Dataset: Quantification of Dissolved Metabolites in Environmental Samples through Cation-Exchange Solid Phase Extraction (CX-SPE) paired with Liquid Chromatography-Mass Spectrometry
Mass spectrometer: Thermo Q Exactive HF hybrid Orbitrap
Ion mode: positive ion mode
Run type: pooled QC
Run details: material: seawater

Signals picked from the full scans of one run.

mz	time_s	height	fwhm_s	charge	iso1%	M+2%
121.076	498	3.4e4	10	-	-	-
143.118	498	2.8e4	11	-	-	-
139.061	498	2.6e4	16	-	-	-
155.082	498	2.6e4	14	-	-	-
180.984	499	3.7e4	7	-	-	-
120.056	499	3.6e4	16	-	-	-
349.994	499	2.4e4	7	-	-	-
70.041	499	2.3e4	6	-	-	-
67.030	499	1.7e4	22	-	-	-
112.062	500	6.0e4	19	-	-	-
181.097	500	2.0e4	36	-	-	-
80.132	501	2.2e5	14	-	-	-
152.038	501	8.7e4	9	-	-	-
106.053	501	7.6e4	91	-	-	-
154.050	501	4.0e4	13	-	-	-
88.040	501	2.8e4	37	-	-	-
448.165	501	2.4e4	10	-	-	-
281.150	501	1.8e4	9	-	-	-
157.170	502	6.8e4	48	-	-	-
125.130	502	4.9e4	13	-	-	-
174.020	502	3.6e4	10	-	-	-
113.060	502	2.4e4	27	-	-	-
85.051	502	2.1e4	5	-	-	-
657.255	502	2.0e4	13	-	-	-
148.112	502	1.9e4	21	-	-	-
97.051	502	1.9e4	13	-	-	-
278.903	502	1.8e4	7	-	-	-
158.096	502	1.8e4	21	-	-	-
211.866	502	1.7e4	13	-	-	-
427.155	503	2.2e4	20	-	-	-
280.984	503	2.1e4	14	-	-	-
121.029	503	2.0e4	14	-	-	-
138.974	504	1.3e5	8	-	-	-
412.104	504	3.3e4	8	-	-	-
579.278	504	2.4e4	23	-	-	-
198.149	504	2.2e4	50	-	-	-
61.068	504	2.1e4	12	-	-	-
86.097	504	2.0e4	10	-	-	-
354.051	504	3.1e4	29	-	-	-
590.063	504	3.0e4	22	-	-	-
256.984	504	2.3e4	32	-	-	-
233.915	504	1.8e4	6	-	-	-
141.066	505	5.1e4	15	-	-	-
124.040	505	1.8e4	17	-	-	-
100.087	506	2.3e4	16	-	-	-
226.211	506	2.2e4	7	-	-	-
399.347	506	2.1e4	16	-	-	-
179.064	506	2.0e4	25	-	-	-
140.144	507	1.9e4	16	-	-	-
140.986	507	1.8e4	6	-	-	-
78.956	508	2.3e4	42	-	-	-
62.982	509	1.4e5	30	-	-	-
133.063	509	2.7e4	4	-	-	-
131.045	509	2.5e4	12	-	-	-
153.027	509	2.0e4	8	-	-	-
144.066	509	2.0e4	7	-	-	-
126.055	509	1.8e4	5	-	-	-
145.985	510	2.4e4	23	-	-	-
96.058	510	1.9e4	8	-	-	-
186.076	512	3.6e4	19	-	-	-
525.653	512	3.3e4	18	-	-	-
91.042	512	2.7e4	54	-	-	-
209.154	512	2.3e4	23	-	-	-
266.075	513	2.2e5	14	1	11	-
302.146	513	1.9e5	12	1	12	-
244.079	513	1.4e5	18	-	-	-
455.182	513	1.3e5	13	1	21	-
105.045	513	9.9e4	8	-	-	-
204.087	513	7.8e4	17	-	-	-
164.007	513	7.1e4	45	-	-	-
455.166	513	4.5e4	14	-	-	-
447.692	513	3.6e4	15	-	-	-
487.179	513	3.4e4	9	-	-	-
317.111	513	3.4e4	14	-	-	-
133.063	513	3.0e4	7	-	-	-
278.903	513	2.0e4	8	-	-	-
183.965	514	1.3e5	18	-	-	-
256.107	514	6.3e4	16	-	-	-
120.081	514	5.2e4	19	-	-	-
214.127	514	4.1e4	139	-	-	-
221.017	514	2.9e4	78	-	-	-
198.001	514	2.9e4	70	-	-	-
185.092	514	2.2e4	19	-	-	-
579.277	514	2.2e4	15	-	-	-
232.061	514	2.0e4	19	-	-	-
427.155	514	1.8e4	8	-	-	-
229.072	514	1.7e4	13	-	-	-
113.035	515	1.9e5	7	-	-	-
477.163	515	1.4e5	14	1	22	-
431.014	515	1.4e5	47	-	-	-
395.053	515	1.1e5	16	-	-	-
606.141	515	8.5e4	16	-	-	-
461.139	515	7.2e4	16	-	-	-
226.122	515	6.7e4	33	-	-	-
256.059	515	5.7e4	42	-	-	-
439.211	515	5.3e4	103	-	-	-
420.108	515	4.0e4	19	-	-	-
187.144	515	3.3e4	39	-	-	-
275.104	515	3.1e4	5	-	-	-
406.203	515	3.1e4	12	-	-	-
137.081	515	2.7e4	21	-	-	-
584.159	515	2.6e4	11	-	-	-
315.301	515	2.6e4	17	-	-	-
317.171	515	2.5e4	17	-	-	-
352.047	515	2.3e4	12	-	-	-
135.017	515	2.3e4	5	-	-	-
290.072	515	2.2e4	6	-	-	-
168.065	515	2.2e4	35	-	-	-
372.961	515	2.2e4	16	-	-	-
175.108	515	2.2e4	16	-	-	-
208.170	515	2.1e4	15	-	-	-
407.050	515	1.9e4	6	-	-	-
209.013	515	1.8e4	8	-	-	-
159.031	515	1.7e4	6	-	-	-
183.048	516	4.2e4	12	-	-	-
158.118	516	2.3e4	30	-	-	-
162.113	517	6.5e4	18	-	-	-
179.035	517	5.7e4	42	-	-	-
85.040	517	2.5e4	37	-	-	-
312.041	517	2.2e4	19	-	-	-
680.995	517	1.9e4	25	-	-	-
128.107	518	4.1e4	237	-	-	-
181.033	518	3.0e4	37	-	-	-
125.038	518	2.0e4	14	-	-	-
128.954	518	1.5e5	49	-	-	-
275.091	519	1.9e4	11	-	-	-
199.127	519	1.7e4	5	-	-	-
133.063	520	2.7e4	10	-	-	-
148.112	520	1.8e4	13	-	-	-
108.081	520	1.7e4	8	-	-	-
550.709	521	3.8e4	15	-	-	-
399.347	521	1.9e4	8	-	-	-
388.124	521	1.8e4	7	-	-	-
136.076	522	2.0e5	12	-	-	-
91.055	522	8.6e4	19	-	-	-
123.044	522	8.0e4	10	-	-	-
95.050	522	5.6e4	15	-	-	-
464.993	522	3.7e4	15	-	-	-
466.991	522	3.4e4	38	-	-	-
97.992	522	2.9e4	43	-	-	-
229.199	522	2.6e4	56	-	-	-
140.057	522	2.4e4	32	-	-	-
385.127	522	2.0e4	7	-	-	-
147.044	523	4.2e4	10	-	-	-
190.013	523	2.4e4	8	-	-	-
100.051	524	2.1e5	3	-	-	-
204.124	524	2.1e5	3	-	-	-
207.124	524	2.1e5	5	-	-	-
236.149	524	2.1e5	17	1	13	-
108.056	524	2.0e5	4	-	-	-
153.077	524	2.0e5	3	-	-	-
176.093	524	1.9e5	5	-	-	-
143.081	524	1.9e5	3	-	-	-
142.080	524	1.8e5	4	-	-	-
129.066	524	1.8e5	5	-	-	-
141.066	524	1.8e5	3	-	-	-
71.061	524	1.7e5	4	-	-	-
143.118	524	1.6e5	5	-	-	-
123.092	524	1.6e5	4	-	-	-
70.066	524	1.6e5	5	-	-	-
157.097	524	1.6e5	4	-	-	-
198.124	524	1.6e5	4	-	-	-
231.134	524	1.5e5	79	-	-	-
162.102	524	1.5e5	5	-	-	-
180.113	524	1.4e5	5	-	-	-
232.155	524	1.4e5	3	-	-	-
195.088	524	1.4e5	5	-	-	-
96.045	524	1.3e5	5	-	-	-
155.082	524	1.3e5	6	-	-	-
123.055	524	1.2e5	4	-	-	-
96.056	524	1.2e5	4	-	-	-
229.120	524	1.2e5	3	-	-	-
179.005	524	1.1e5	5	-	-	-
153.102	524	1.1e5	5	-	-	-
137.071	524	1.0e5	6	-	-	-
105.045	524	1.0e5	20	-	-	-
135.067	524	1.0e5	7	-	-	-
169.097	524	1.0e5	4	-	-	-
252.145	524	9.5e4	5	-	-	-
151.087	524	9.4e4	4	-	-	-
141.113	524	8.2e4	4	-	-	-
222.098	524	7.9e4	4	-	-	-
273.146	524	7.7e4	6	-	-	-
245.150	524	7.6e4	7	-	-	-
139.123	524	7.1e4	5	-	-	-
173.092	524	6.9e4	5	-	-	-
120.056	524	6.3e4	7	-	-	-
114.055	524	6.1e4	6	-	-	-
153.066	524	5.8e4	6	-	-	-
84.045	524	5.7e4	5	-	-	-
279.158	524	4.7e4	11	-	-	-
141.102	525	2.1e5	7	-	-	-
144.077	525	2.1e5	4	-	-	-
232.119	525	1.9e5	3	-	-	-
189.114	525	1.6e5	3	-	-	-
180.088	525	1.3e5	5	-	-	-
69.045	525	1.1e5	5	-	-	-
246.135	525	1.0e5	6	-	-	-
76.076	525	8.7e4	4	-	-	-
130.061	525	7.7e4	5	-	-	-
